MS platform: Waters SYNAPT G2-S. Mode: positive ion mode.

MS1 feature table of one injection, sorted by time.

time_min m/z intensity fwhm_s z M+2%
14.06 386.118 2.2e2 11 - -
14.06 196.876 2.1e2 27 - -
14.07 402.090 5.7e2 10 - -
14.07 505.096 2.9e2 23 - -
14.07 792.658 2.8e2 22 1 -
14.07 289.069 2.7e2 9 - -
14.09 779.137 4.0e2 21 - -
14.09 343.988 3.4e2 31 - -
14.09 221.080 2.3e2 9 - -
14.11 613.170 4.1e2 10 1 -
14.11 831.289 3.4e2 12 - -
14.11 802.229 2.2e2 7 - -
14.11 180.102 2.1e2 11 - -
14.13 231.062 4.5e2 26 - -
14.13 537.154 4.0e2 11 - -
14.13 530.517 3.2e2 9 - -
14.14 417.030 3.7e2 17 - -
14.14 297.042 2.4e2 10 - -
14.14 210.988 2.2e2 17 - -
14.16 402.094 4.2e2 28 - -
14.16 288.084 3.3e2 10 - -
14.16 488.504 3.2e2 19 - -
14.16 240.228 1.9e2 15 - -
14.18 209.154 2.0e2 21 - -
14.19 375.094 6.0e2 11 - -
14.19 423.469 3.0e2 8 - -
14.19 286.985 2.7e2 11 - -
14.19 801.616 2.0e2 10 - -
14.21 275.102 2.9e2 15 - -
14.21 168.047 2.5e2 8 - -
14.23 422.465 5.3e2 20 - -
14.23 666.574 3.2e2 11 - -
14.23 788.603 2.4e2 13 - -
14.23 765.515 2.1e2 15 - -
14.25 500.473 2.2e2 9 - -
14.27 782.701 2.6e2 8 - -
14.27 502.492 2.1e2 12 - -
14.27 811.369 1.9e2 13 - -
14.29 221.084 4.1e2 16 - -
14.29 489.048 4.1e2 17 - -
14.29 543.562 3.6e2 11 - -
14.29 614.166 3.3e2 9 - -
14.29 530.523 2.6e2 32 - -
14.29 335.336 2.4e2 33 - -
14.29 814.586 2.0e2 11 - -
14.29 212.849 2.0e2 22 - -
14.29 828.646 2.0e2 17 - -
14.29 675.558 1.9e2 14 - -
14.31 792.705 3.0e2 8 - -
14.31 788.617 3.0e2 5 - -
14.31 787.666 2.3e2 19 - -
14.31 827.633 2.3e2 8 - -
14.31 446.127 2.3e2 4 - -
14.33 841.662 6.2e2 6 - -
14.33 691.588 4.0e2 6 - -
14.33 430.079 3.6e2 12 - -
14.33 182.188 2.9e2 37 - -
14.33 474.996 2.8e2 37 - -
14.33 424.196 2.4e2 14 - -
14.33 814.626 2.0e2 17 - -
14.34 268.975 6.2e2 38 - -
14.34 400.980 4.6e2 15 - -
14.34 820.733 3.3e2 6 - -
14.34 816.645 3.0e2 26 - -
14.34 328.960 2.8e2 28 - -
14.34 801.623 2.5e2 18 - -
14.34 509.451 2.0e2 7 - -
14.34 651.551 2.0e2 11 - -
14.34 187.124 2.0e2 29 - -
14.36 782.714 6.4e2 19 - -
14.36 827.642 4.6e2 4 - -
14.36 831.663 4.3e2 21 - -
14.36 806.709 4.0e2 18 - -
14.36 357.008 3.9e2 11 - -
14.36 789.622 3.8e2 18 - -
14.36 209.009 3.4e2 45 - -
14.36 792.698 3.3e2 12 - -
14.36 368.421 3.3e2 23 - -
14.36 779.144 2.8e2 9 - -
14.36 800.614 2.3e2 16 - -
14.36 519.133 2.2e2 20 - -
14.38 298.141 3.2e2 13 - -
14.38 780.699 3.1e2 19 - -
14.38 766.682 3.0e2 21 1 -
14.38 371.097 2.5e2 36 - -
14.38 804.652 2.5e2 16 - -
14.38 217.102 2.3e2 15 - -
14.38 190.998 2.2e2 11 - -
14.38 717.607 1.9e2 16 - -
14.39 806.717 4.3e2 16 - -
14.39 638.300 3.2e2 10 - -
14.39 523.463 3.1e2 20 - -
14.39 291.991 2.7e2 32 - -
14.39 775.612 2.4e2 12 - -
14.39 804.641 2.4e2 15 - -
14.41 820.727 5.8e2 22 - -
14.41 815.644 4.9e2 27 - -
14.41 841.649 4.3e2 8 1 -
14.41 813.625 3.9e2 11 - -
14.41 789.631 3.4e2 12 - -
